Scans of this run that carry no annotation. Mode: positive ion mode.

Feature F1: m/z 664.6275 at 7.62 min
<mz_values>608.393 552.330 496.268 495.265 551.327 439.203 607.390 440.206 383.141 384.144 327.078</mz_values>
<intensity_values>1.000 0.747 0.625 0.574 0.344 0.254 0.193 0.180 0.102 0.053 0.051</intensity_values>

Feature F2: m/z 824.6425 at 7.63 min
<mz_values>824.641 772.620 184.073 746.605 631.565</mz_values>
<intensity_values>1.000 0.856 0.279 0.052 0.030</intensity_values>

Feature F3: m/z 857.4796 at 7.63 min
<mz_values>857.482 824.643 195.035 772.621 184.073 824.544 765.537 641.541</mz_values>
<intensity_values>1.000 0.619 0.616 0.232 0.062 0.052 0.025 0.024</intensity_values>

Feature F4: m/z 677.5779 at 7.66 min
<mz_values>641.510 677.575 59.063 672.557 666.517 327.293 666.460 666.581 666.630 617.181 655.539 385.276 379.289</mz_values>
<intensity_values>1.000 0.607 0.254 0.162 0.122 0.106 0.082 0.073 0.043 0.034 0.033 0.032 0.030</intensity_values>

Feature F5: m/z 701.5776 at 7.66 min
<mz_values>641.509 677.579 677.509 666.508 666.577 379.281 672.565 327.288 380.286 666.481 666.613 672.453 617.194 666.440 600.507 666.647</mz_values>
<intensity_values>1.000 0.698 0.218 0.117 0.106 0.095 0.089 0.087 0.074 0.068 0.059 0.047 0.047 0.037 0.033 0.031</intensity_values>

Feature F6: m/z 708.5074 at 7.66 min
<mz_values>641.511 677.579 708.508 701.549 663.449 607.390 379.287 666.523 551.328 677.513 701.583 672.556 666.460 701.510 701.432 666.579 677.491 663.512 701.395 617.163 684.527 619.531 666.624 677.642 610.406 327.292 579.538</mz_values>
<intensity_values>1.000 0.816 0.449 0.238 0.204 0.124 0.119 0.114 0.101 0.100 0.086 0.082 0.078 0.076 0.060 0.059 0.057 0.054 0.052 0.052 0.046 0.038 0.036 0.036 0.034 0.034 0.034</intensity_values>

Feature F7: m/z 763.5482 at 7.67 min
<mz_values>726.540 184.073 641.507 677.578 708.508 683.498 185.077 685.431 663.452 701.544 607.390 551.326 708.566 705.557 677.504 379.283 666.557 567.571 672.556 724.254 415.222 617.193</mz_values>
<intensity_values>1.000 0.875 0.265 0.227 0.177 0.176 0.148 0.143 0.129 0.066 0.063 0.061 0.059 0.048 0.045 0.040 0.036 0.034 0.034 0.031 0.031 0.030</intensity_values>

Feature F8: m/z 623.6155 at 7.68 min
<mz_values>623.618 462.297 59.064 565.571 308.288 265.271</mz_values>
<intensity_values>1.000 0.685 0.246 0.057 0.054 0.036</intensity_values>

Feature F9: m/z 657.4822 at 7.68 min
<mz_values>623.616 657.479 462.298 623.502 623.579 623.529 623.421 623.319 462.371 195.036 282.286</mz_values>
<intensity_values>1.000 0.693 0.606 0.250 0.074 0.061 0.049 0.049 0.042 0.034 0.033</intensity_values>

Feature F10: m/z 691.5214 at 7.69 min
<mz_values>669.543 686.569 339.289 691.522 651.534 387.289 313.252 686.436 657.480 365.305 623.619 295.242 337.274 247.240 159.118</mz_values>
<intensity_values>1.000 0.908 0.597 0.539 0.333 0.328 0.172 0.166 0.111 0.087 0.067 0.066 0.042 0.033 0.033</intensity_values>

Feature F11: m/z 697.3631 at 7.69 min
<mz_values>669.545 691.524 686.574 339.288 387.288 651.538 697.365 686.438 313.254 657.478 462.295 623.617 631.449 365.307 623.649 295.248 215.183 691.656 623.495</mz_values>
<intensity_values>1.000 0.987 0.836 0.389 0.336 0.319 0.233 0.148 0.111 0.098 0.067 0.061 0.055 0.051 0.047 0.045 0.035 0.033 0.031</intensity_values>

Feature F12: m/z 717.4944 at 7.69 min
<mz_values>691.528 669.544 686.574 697.369 339.289 651.535 717.495 387.288 657.470 59.064 697.483 319.197 337.208 623.619 697.567 184.074 715.281 697.612 295.240 623.642 313.245 686.446 686.515 633.171 269.223</mz_values>
<intensity_values>1.000 0.979 0.907 0.449 0.442 0.439 0.317 0.310 0.260 0.211 0.148 0.132 0.098 0.071 0.064 0.059 0.052 0.051 0.050 0.049 0.039 0.038 0.038 0.037 0.032</intensity_values>

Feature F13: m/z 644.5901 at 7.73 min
<mz_values>620.594 620.534 589.551 626.589 602.526 264.270 602.585 195.035 262.253 644.599 307.300 252.265 590.581 314.277 313.276 620.408 282.280 589.494 528.492 608.564 338.272 340.292 290.265 364.289 571.547 289.298 609.528 603.404</mz_values>
<intensity_values>1.000 0.950 0.757 0.729 0.716 0.643 0.356 0.302 0.236 0.189 0.130 0.129 0.107 0.104 0.101 0.076 0.072 0.069 0.065 0.058 0.040 0.038 0.037 0.036 0.034 0.032 0.031 0.031</intensity_values>

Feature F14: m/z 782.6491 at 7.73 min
<mz_values>774.634 641.585 184.073 602.586 620.597 264.269 774.545</mz_values>
<intensity_values>1.000 0.593 0.453 0.141 0.068 0.065 0.042</intensity_values>

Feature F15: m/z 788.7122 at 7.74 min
<mz_values>184.073 185.076 786.175 770.659 730.571</mz_values>
<intensity_values>1.000 0.139 0.053 0.052 0.035</intensity_values>

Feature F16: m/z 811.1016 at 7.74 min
<mz_values>750.575 626.583 751.579 184.073 627.585 804.588 809.576 788.675 617.178</mz_values>
<intensity_values>1.000 0.625 0.373 0.246 0.224 0.092 0.073 0.055 0.052</intensity_values>

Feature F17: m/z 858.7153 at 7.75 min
<mz_values>835.666 776.591 652.600 858.714</mz_values>
<intensity_values>1.000 0.540 0.387 0.055</intensity_values>

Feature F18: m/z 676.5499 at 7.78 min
<mz_values>676.547 616.175 379.284 571.471 381.298 599.502 659.520 407.315 674.565 445.364 377.267 657.539 405.302 674.628 327.287 217.019 261.221 639.531 674.504 263.237 339.284 674.217 557.173 614.208 387.280 313.255 315.272 557.153</mz_values>
<intensity_values>1.000 0.456 0.299 0.120 0.105 0.103 0.100 0.096 0.091 0.085 0.071 0.061 0.052 0.049 0.041 0.032 0.027 0.027 0.026 0.022 0.020 0.020 0.016 0.016 0.015 0.015 0.014 0.014</intensity_values>

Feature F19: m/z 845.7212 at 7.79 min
<mz_values>787.666 771.611 756.587 184.073 630.615 787.596 612.605 753.623 712.531 365.308</mz_values>
<intensity_values>1.000 0.484 0.317 0.303 0.203 0.182 0.087 0.033 0.033 0.031</intensity_values>

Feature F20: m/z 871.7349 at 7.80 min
<mz_values>813.681 787.663 184.073 845.713 59.064 771.613 845.653 756.585</mz_values>
<intensity_values>1.000 0.560 0.204 0.102 0.070 0.067 0.053 0.044</intensity_values>

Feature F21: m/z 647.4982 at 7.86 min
<mz_values>647.498 385.272 642.537 591.495 625.515 624.615 629.506 240.268 642.626</mz_values>
<intensity_values>1.000 0.989 0.318 0.157 0.068 0.049 0.048 0.045 0.041</intensity_values>

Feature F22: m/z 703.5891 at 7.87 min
<mz_values>696.647 647.499 311.295 598.490 408.317 407.313 406.304 686.539 184.072 405.297 385.272 581.539</mz_values>
<intensity_values>1.000 0.337 0.231 0.137 0.096 0.092 0.076 0.074 0.055 0.050 0.047 0.043</intensity_values>

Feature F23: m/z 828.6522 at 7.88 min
<mz_values>828.649 703.568 696.649 184.073 666.637 598.485 810.669 647.497 648.623 769.484 197.080 645.485 793.613 407.315 408.320 406.302 686.538 405.298 311.293 768.520 785.538 597.491</mz_values>
<intensity_values>1.000 0.478 0.200 0.152 0.090 0.081 0.061 0.060 0.058 0.052 0.045 0.044 0.041 0.041 0.039 0.036 0.036 0.031 0.030 0.027 0.024 0.014</intensity_values>

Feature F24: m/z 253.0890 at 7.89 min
<mz_values>195.036 59.064 116.968 253.089 237.084 134.978</mz_values>
<intensity_values>1.000 0.401 0.355 0.085 0.048 0.036</intensity_values>

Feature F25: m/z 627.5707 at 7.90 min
<mz_values>577.518 311.236 609.520 293.226 385.273 269.225</mz_values>
<intensity_values>1.000 0.252 0.134 0.100 0.093 0.035</intensity_values>

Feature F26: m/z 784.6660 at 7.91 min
<mz_values>774.618 633.580 184.073 766.654 627.533 604.601 264.268 725.506 577.516 774.543 586.589 643.594 622.614 609.519 385.269 601.510 185.076 579.527</mz_values>
<intensity_values>1.000 0.890 0.578 0.517 0.407 0.219 0.145 0.090 0.088 0.082 0.056 0.056 0.044 0.043 0.039 0.036 0.033 0.031</intensity_values>

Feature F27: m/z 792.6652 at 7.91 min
<mz_values>792.662 784.582 184.073 766.654 264.268 774.614 651.535 633.581 604.600 627.534 612.604 725.508 734.569 185.076</mz_values>
<intensity_values>1.000 0.725 0.190 0.113 0.105 0.104 0.093 0.071 0.054 0.037 0.036 0.032 0.027 0.025</intensity_values>

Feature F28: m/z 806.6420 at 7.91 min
<mz_values>792.662 806.640 784.576 184.073 792.562 264.268 651.534 612.612 766.653 387.290 747.484 748.621</mz_values>
<intensity_values>1.000 0.814 0.346 0.285 0.122 0.118 0.113 0.067 0.058 0.042 0.035 0.031</intensity_values>

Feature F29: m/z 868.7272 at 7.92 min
<mz_values>832.662 810.598 868.730 832.569 792.668 649.513</mz_values>
<intensity_values>1.000 0.243 0.156 0.066 0.050 0.038</intensity_values>

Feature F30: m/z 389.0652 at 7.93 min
<mz_values>195.036 371.054 116.968 389.063</mz_values>
<intensity_values>1.000 0.191 0.133 0.046</intensity_values>

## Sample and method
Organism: Rattus norvegicus
Preparation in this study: Lipid extraction from supraspinatus muscle.
Run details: health: rotator cuff tear; time: 10 days after surgery; material: supraspinatus muscle; setting: left shoulder
Data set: Metabolomics Workbench ST000666 - GNPS - Rat Rotator Cuff Lipidomics
Tags: Metabolomics Workbench, ST000666, MS analysis
